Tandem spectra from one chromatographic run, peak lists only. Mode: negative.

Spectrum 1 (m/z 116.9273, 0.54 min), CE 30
```
(73.0280, 1)
(90.0084, 2)
(99.9246, 23)
(116.9271, 100)
```

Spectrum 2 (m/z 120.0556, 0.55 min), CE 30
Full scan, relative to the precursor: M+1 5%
```
(75.1122, 5)
(77.1870, 5)
(79.6493, 6)
(120.0556, 100)
```

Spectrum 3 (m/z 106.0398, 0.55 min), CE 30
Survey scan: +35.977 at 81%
```
(77.2624, 3)
(106.0398, 100)
```

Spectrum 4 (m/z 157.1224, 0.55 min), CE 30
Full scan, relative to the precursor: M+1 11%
```
(89.0131, 1)
(89.0232, 1)
(93.0526, 1)
(98.9379, 2)
(113.9252, 9)
(116.0238, 1)
(130.0399, 2)
(157.1225, 100)
```

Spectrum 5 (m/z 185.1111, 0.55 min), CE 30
```
(72.9915, 1)
(116.9272, 1)
(140.0529, 11)
(141.0903, 1)
(158.0355, 2)
(185.1111, 100)
```

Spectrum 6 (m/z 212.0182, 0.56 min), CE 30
```
(92.0493, 27)
(136.0426, 23)
(141.0004, 28)
(146.0966, 42)
(148.1122, 100)
(156.0115, 22)
```

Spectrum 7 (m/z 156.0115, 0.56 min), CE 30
```
(92.0493, 40)
(129.0448, 3)
(152.9899, 1)
(156.0115, 100)
```

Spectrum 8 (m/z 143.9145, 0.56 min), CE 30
```
(99.9245, 100)
(129.0318, 4)
(143.9148, 4)
```

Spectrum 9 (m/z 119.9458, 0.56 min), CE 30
```
(119.9231, 6)
(120.0191, 26)
(120.0555, 100)
```

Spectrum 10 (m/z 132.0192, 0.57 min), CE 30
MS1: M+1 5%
```
(77.0134, 100)
(87.7091, 43)
(91.0289, 75)
(94.2464, 40)
(99.6461, 38)
(105.4829, 45)
```

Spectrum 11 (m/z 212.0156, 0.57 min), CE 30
```
(92.0493, 26)
(134.0269, 6)
(136.0427, 22)
(141.0004, 27)
(146.0965, 47)
(148.1121, 100)
(156.0115, 20)
```

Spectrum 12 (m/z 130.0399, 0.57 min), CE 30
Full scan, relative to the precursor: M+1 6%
```
(89.0133, 47)
(126.5110, 10)
(126.7314, 9)
(130.0403, 100)
```

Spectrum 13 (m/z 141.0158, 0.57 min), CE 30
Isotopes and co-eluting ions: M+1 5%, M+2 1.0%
```
(73.2231, 63)
(87.1619, 62)
(127.6760, 68)
(133.3331, 74)
(141.0195, 100)
```

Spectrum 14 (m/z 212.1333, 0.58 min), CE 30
```
(92.0493, 31)
(136.0426, 24)
(141.0003, 32)
(146.0964, 45)
(148.1122, 100)
(156.0115, 20)
```

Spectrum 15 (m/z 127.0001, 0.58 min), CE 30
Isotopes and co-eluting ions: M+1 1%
```
(77.9836, 98)
(105.3885, 99)
(115.4594, 100)
```

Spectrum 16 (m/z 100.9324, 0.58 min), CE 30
```
(77.8760, 3)
(100.9322, 100)
```

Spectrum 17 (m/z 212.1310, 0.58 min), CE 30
```
(92.0493, 28)
(134.0268, 6)
(136.0426, 26)
(141.0005, 29)
(146.0965, 40)
(148.1122, 100)
(156.0115, 20)
(212.1348, 7)
```

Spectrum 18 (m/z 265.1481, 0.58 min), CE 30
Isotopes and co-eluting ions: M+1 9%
```
(96.9589, 32)
(220.7755, 1)
(265.1481, 100)
```

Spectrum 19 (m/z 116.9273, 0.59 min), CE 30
```
(73.0283, 1)
(90.0082, 1)
(99.9246, 22)
(116.9272, 100)
```

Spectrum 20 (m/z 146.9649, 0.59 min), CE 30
```
(70.1509, 100)
(71.2492, 96)
(107.4303, 91)
```

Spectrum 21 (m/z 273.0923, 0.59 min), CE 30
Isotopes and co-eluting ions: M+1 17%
```
(93.0333, 100)
(273.0924, 42)
```

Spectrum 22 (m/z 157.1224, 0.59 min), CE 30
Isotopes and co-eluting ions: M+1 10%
```
(74.9608, 1)
(89.0130, 1)
(91.0289, 1)
(98.9380, 5)
(113.9251, 17)
(114.9329, 1)
(116.0240, 2)
(126.8375, 1)
(130.0396, 4)
(157.1225, 100)
```

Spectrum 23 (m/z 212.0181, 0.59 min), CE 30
```
(92.0493, 24)
(134.0271, 5)
(136.0427, 20)
(141.0006, 31)
(146.0966, 48)
(148.1122, 100)
(156.0117, 19)
```

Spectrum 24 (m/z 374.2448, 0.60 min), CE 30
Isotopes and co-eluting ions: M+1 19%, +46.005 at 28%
```
(93.5586, 1)
(374.2448, 100)
```

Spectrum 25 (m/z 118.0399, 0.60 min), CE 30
```
(91.0290, 33)
(100.9247, 92)
(118.0399, 100)
```

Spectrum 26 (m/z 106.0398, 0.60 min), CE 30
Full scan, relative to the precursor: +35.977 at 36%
```
(79.3835, 3)
(80.4938, 3)
(102.1745, 3)
(106.0398, 100)
```

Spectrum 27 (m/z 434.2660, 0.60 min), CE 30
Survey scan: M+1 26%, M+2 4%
```
(374.2451, 100)
```

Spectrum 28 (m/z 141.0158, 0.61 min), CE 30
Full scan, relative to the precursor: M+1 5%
```
(82.9081, 98)
(85.2276, 100)
```

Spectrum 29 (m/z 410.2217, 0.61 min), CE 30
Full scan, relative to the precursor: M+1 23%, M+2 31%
```
(114.0286, 14)
(165.8428, 14)
(313.2565, 15)
(374.2436, 100)
```

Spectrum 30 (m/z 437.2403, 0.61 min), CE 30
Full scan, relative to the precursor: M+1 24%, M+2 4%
```
(80.0399, 5)
(245.8223, 5)
(304.2317, 10)
(375.2483, 32)
(376.2501, 25)
(377.2542, 100)
```

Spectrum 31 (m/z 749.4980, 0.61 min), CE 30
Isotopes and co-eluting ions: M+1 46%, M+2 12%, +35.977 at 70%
```
(374.2450, 100)
```

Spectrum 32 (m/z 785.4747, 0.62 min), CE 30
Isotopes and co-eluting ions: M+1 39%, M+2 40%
```
(95.9048, 13)
(188.8876, 15)
(212.2363, 15)
(213.8253, 100)
(255.0334, 14)
(374.2454, 18)
(410.2231, 27)
(675.7398, 14)
```

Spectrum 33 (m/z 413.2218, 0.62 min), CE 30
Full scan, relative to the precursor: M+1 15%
```
(162.0009, 68)
(204.8112, 57)
(209.0101, 57)
(292.8451, 61)
(299.3511, 70)
(304.2402, 95)
(393.2272, 100)
(399.0605, 68)
```

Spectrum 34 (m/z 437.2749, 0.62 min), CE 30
```
(78.9722, 2)
(293.2701, 2)
(374.2444, 2)
(375.2477, 27)
(376.2506, 17)
(377.2536, 100)
```

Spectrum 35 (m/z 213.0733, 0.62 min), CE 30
```
(92.0494, 14)
(93.0526, 17)
(136.0427, 11)
(141.0005, 14)
(142.0039, 21)
(147.1000, 45)
(148.1123, 9)
(149.1156, 100)
(156.0110, 8)
(157.0151, 12)
```

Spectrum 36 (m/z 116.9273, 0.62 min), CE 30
```
(73.0280, 1)
(90.0083, 2)
(99.9246, 23)
(116.9272, 100)
```

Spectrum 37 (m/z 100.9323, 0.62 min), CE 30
```
(99.9246, 79)
(100.9248, 13)
(100.9323, 100)
(100.9666, 5)
```

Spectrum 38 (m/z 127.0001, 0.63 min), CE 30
```
(82.0405, 100)
```

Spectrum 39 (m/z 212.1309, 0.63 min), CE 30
```
(92.0493, 30)
(134.0267, 5)
(136.0424, 20)
(141.0004, 29)
(146.0965, 48)
(148.1122, 100)
(156.0113, 20)
```

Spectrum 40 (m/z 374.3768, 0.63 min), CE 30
```
(374.1310, 1)
(374.1555, 1)
(374.2448, 100)
(374.3322, 1)
(374.3927, 1)
```

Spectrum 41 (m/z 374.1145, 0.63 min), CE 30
```
(214.2349, 100)
```

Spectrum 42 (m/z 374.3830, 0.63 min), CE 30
```
(289.1785, 100)
```

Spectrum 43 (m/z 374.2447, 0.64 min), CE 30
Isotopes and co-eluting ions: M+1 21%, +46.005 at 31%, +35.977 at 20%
```
(374.1047, 1)
(374.1288, 1)
(374.2450, 100)
(374.3557, 1)
```

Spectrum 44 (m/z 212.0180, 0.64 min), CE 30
```
(92.0493, 28)
(136.0426, 20)
(141.0004, 31)
(146.0965, 42)
(148.1122, 100)
(156.0114, 20)
```

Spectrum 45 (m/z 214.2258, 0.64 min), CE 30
```
(92.0493, 30)
(136.0219, 4)
(138.0383, 20)
(142.9959, 27)
(146.0965, 42)
(148.1123, 100)
(150.1191, 11)
(158.0066, 18)
```

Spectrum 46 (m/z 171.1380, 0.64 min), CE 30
```
(80.9246, 1)
(85.9882, 1)
(88.9869, 1)
(109.0701, 1)
(115.9194, 1)
(117.0966, 1)
(144.0193, 3)
(144.0557, 1)
(171.1383, 100)
```

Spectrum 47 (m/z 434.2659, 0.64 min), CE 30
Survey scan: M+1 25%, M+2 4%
```
(212.9485, 4)
(374.2450, 100)
```

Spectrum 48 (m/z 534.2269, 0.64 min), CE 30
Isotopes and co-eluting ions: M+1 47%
```
(100.9324, 30)
(115.9194, 100)
(149.8370, 9)
(158.9738, 60)
```

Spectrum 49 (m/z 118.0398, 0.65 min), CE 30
```
(89.1040, 8)
(91.0288, 50)
(100.9247, 60)
(118.0397, 100)
```

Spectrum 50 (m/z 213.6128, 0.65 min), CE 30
```
(92.0493, 37)
(93.0528, 13)
(138.0382, 19)
(142.0040, 18)
(142.9960, 27)
(146.0965, 47)
(147.1001, 31)
(148.1124, 100)
(149.1158, 62)
(158.0069, 16)
```

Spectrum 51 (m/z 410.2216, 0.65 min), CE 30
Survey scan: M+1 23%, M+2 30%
```
(103.6745, 10)
(129.4467, 13)
(136.4078, 11)
(194.2908, 12)
(213.5943, 100)
(305.5443, 9)
(374.2457, 14)
```

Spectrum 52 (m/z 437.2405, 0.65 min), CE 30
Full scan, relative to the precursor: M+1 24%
```
(154.1921, 20)
(218.0027, 100)
(348.8404, 23)
(375.2493, 24)
(377.2525, 95)
```

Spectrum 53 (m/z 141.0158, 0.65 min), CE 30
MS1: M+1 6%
```
(72.8664, 42)
(73.9773, 43)
(90.6827, 49)
(141.0191, 100)
```

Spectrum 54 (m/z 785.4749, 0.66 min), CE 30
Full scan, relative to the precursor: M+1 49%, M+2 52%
```
(104.1065, 46)
(304.2448, 100)
(410.2198, 46)
(421.7810, 43)
(460.3886, 55)
(708.9061, 68)
```

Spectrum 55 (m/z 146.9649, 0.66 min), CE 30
```
(77.1144, 100)
(84.4827, 84)
(143.7346, 97)
```

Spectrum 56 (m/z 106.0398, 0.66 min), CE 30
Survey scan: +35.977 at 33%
```
(84.0917, 3)
(90.1487, 3)
(106.0398, 100)
```

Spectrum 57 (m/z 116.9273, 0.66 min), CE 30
```
(73.0282, 1)
(90.0085, 1)
(99.9245, 22)
(116.9272, 100)
```

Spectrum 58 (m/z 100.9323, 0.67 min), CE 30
```
(84.0051, 2)
(100.9323, 100)
```

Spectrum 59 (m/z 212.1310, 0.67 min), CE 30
```
(92.0493, 28)
(134.0272, 7)
(136.0427, 21)
(141.0006, 35)
(146.0965, 46)
(148.1122, 100)
(156.0114, 22)
```

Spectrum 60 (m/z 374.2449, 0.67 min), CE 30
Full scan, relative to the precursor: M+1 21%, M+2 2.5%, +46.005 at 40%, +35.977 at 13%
```
(374.1004, 1)
(374.2449, 100)
(374.3311, 1)
(374.3562, 1)
```

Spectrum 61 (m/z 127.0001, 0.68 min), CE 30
```
(70.0067, 83)
(100.3820, 100)
```

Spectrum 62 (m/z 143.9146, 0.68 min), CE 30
```
(83.0795, 2)
(99.9246, 100)
(143.9148, 12)
```

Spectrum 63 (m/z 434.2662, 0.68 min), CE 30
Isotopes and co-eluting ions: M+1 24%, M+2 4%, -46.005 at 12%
```
(374.2451, 100)
(388.2621, 6)
```

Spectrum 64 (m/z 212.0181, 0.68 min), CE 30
```
(92.0493, 35)
(134.0272, 7)
(136.0425, 23)
(141.0004, 31)
(146.0965, 49)
(148.1122, 100)
(156.0114, 22)
```

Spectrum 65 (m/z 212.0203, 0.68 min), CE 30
```
(92.0493, 28)
(134.0271, 6)
(136.0426, 21)
(141.0003, 31)
(146.0966, 49)
(148.1121, 100)
(156.0116, 18)
```

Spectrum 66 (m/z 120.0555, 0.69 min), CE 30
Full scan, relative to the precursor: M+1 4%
```
(70.1036, 4)
(101.8557, 5)
(120.0557, 100)
```

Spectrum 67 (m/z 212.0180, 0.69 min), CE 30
```
(92.0493, 28)
(136.0427, 20)
(141.0004, 29)
(146.0964, 48)
(148.1122, 100)
(156.0114, 21)
```

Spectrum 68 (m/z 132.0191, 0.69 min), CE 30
```
(77.0131, 100)
(91.0289, 37)
(92.4218, 21)
```

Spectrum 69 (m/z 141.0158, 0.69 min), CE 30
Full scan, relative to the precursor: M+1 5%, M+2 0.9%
```
(71.4116, 24)
(114.0086, 31)
(141.0196, 100)
```

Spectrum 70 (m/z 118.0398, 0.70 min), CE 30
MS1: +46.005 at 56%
```
(77.0132, 7)
(91.0290, 53)
(100.9245, 41)
(118.0397, 100)
```

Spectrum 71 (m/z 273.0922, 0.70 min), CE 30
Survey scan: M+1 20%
```
(93.0333, 100)
(273.0923, 93)
```

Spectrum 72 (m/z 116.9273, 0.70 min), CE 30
```
(73.0280, 1)
(90.0085, 3)
(99.9245, 24)
(107.9863, 1)
(116.9271, 100)
```

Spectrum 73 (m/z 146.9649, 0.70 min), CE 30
```
(82.1018, 100)
(82.1875, 87)
(106.4054, 100)
```

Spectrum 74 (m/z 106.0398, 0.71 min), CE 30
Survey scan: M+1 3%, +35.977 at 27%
```
(83.2928, 2)
(106.0399, 100)
```

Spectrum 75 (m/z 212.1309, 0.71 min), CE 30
```
(92.0493, 26)
(134.0270, 6)
(136.0425, 18)
(141.0004, 27)
(146.0966, 42)
(148.1122, 100)
(156.0115, 18)
```

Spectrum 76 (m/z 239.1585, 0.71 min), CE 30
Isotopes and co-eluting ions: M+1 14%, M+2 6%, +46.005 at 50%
```
(194.9055, 1)
(196.9751, 1)
(223.0277, 1)
(239.1586, 100)
```

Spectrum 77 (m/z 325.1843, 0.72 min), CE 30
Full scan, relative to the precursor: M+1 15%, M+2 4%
```
(183.0114, 3)
(325.1842, 100)
```

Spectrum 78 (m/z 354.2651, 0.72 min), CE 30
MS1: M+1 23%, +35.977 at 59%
```
(93.0571, 44)
(99.9244, 100)
(107.0175, 43)
(289.1520, 48)
(336.0685, 52)
```

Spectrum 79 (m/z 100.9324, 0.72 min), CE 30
```
(76.0521, 2)
(92.0560, 3)
(100.9322, 100)
```

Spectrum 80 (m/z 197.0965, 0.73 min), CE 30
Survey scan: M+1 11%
```
(143.0243, 1)
(170.0352, 1)
(182.0729, 25)
(195.0811, 1)
(197.0967, 100)
```

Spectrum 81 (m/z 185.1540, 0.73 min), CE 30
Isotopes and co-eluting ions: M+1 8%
```
(141.0910, 1)
(185.1540, 100)
```

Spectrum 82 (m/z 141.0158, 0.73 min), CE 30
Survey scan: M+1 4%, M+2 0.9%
```
(90.0644, 90)
(132.8511, 100)
```

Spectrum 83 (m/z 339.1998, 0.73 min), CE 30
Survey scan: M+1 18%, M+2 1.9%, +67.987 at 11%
```
(174.9916, 2)
(183.0120, 3)
(188.9712, 1)
(339.1999, 100)
```

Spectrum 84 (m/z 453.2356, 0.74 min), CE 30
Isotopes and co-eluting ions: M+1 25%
```
(72.3758, 74)
(110.7089, 75)
(120.6516, 75)
(150.7237, 67)
(157.2596, 100)
(217.3284, 83)
(220.7483, 99)
(225.7311, 84)
(253.1341, 70)
(337.4398, 73)
```

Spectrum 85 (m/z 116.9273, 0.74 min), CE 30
```
(73.0284, 1)
(90.0083, 3)
(96.9379, 1)
(99.9246, 24)
(116.9272, 100)
```

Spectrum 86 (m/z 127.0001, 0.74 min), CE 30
```
(70.4161, 90)
(80.5948, 83)
(80.7452, 86)
(81.3316, 93)
(125.4236, 100)
```

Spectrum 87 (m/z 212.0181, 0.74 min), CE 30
```
(92.0493, 27)
(134.0263, 7)
(136.0427, 20)
(141.0005, 29)
(146.0965, 44)
(148.1122, 100)
(156.0115, 19)
```

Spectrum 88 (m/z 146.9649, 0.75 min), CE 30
```
(76.7699, 76)
(86.2571, 100)
(103.2720, 91)
```

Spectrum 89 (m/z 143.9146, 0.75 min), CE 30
```
(99.9246, 100)
(113.0370, 2)
(143.9145, 12)
```

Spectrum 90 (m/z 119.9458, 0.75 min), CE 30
```
(79.0292, 100)
(113.6760, 89)
```

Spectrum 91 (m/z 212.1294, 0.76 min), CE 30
```
(92.0493, 33)
(134.0270, 6)
(136.0426, 23)
(141.0004, 29)
(146.0965, 47)
(148.1121, 100)
(156.0116, 22)
```

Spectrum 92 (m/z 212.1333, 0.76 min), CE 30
```
(92.0493, 28)
(134.0265, 7)
(136.0426, 22)
(141.0004, 26)
(146.0965, 37)
(148.1122, 100)
(156.0114, 18)
(212.1359, 7)
```

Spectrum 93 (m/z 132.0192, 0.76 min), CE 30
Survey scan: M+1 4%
```
(75.1102, 14)
(75.9440, 17)
(77.0134, 100)
(91.0289, 33)
(132.0189, 16)
```

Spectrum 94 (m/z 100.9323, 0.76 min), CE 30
```
(75.6745, 3)
(89.4879, 4)
(100.9322, 100)
```

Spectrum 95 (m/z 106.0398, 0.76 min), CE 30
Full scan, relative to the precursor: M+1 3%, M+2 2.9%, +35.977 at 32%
```
(82.2700, 3)
(90.0080, 4)
(93.9914, 2)
(94.5131, 2)
(106.0399, 100)
```

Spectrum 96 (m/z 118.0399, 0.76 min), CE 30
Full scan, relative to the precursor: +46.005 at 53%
```
(91.0286, 40)
(100.9245, 51)
(102.8855, 8)
(118.0397, 100)
```

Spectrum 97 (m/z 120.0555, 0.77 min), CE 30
```
(79.0287, 7)
(120.0557, 100)
```

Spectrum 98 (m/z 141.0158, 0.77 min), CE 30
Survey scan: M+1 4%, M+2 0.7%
```
(114.0091, 100)
```

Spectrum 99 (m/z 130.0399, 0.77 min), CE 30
```
(70.3754, 9)
(89.0132, 54)
(116.6402, 9)
(130.0399, 100)
```

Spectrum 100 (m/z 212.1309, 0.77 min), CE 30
```
(92.0493, 29)
(136.0424, 20)
(141.0003, 30)
(146.0965, 43)
(148.1121, 100)
(156.0115, 19)
```

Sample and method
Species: Homo sapiens
MS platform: Thermo Q Exactive HF hybrid Orbitrap
Treatment: fatty acid supplementation
Mass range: lowmz
Time: 6 days
Method: reversed phase C18, negative mode
Material: iPSC-derived cardiomyocytes
Genotype: HADHA mutant
Dataset: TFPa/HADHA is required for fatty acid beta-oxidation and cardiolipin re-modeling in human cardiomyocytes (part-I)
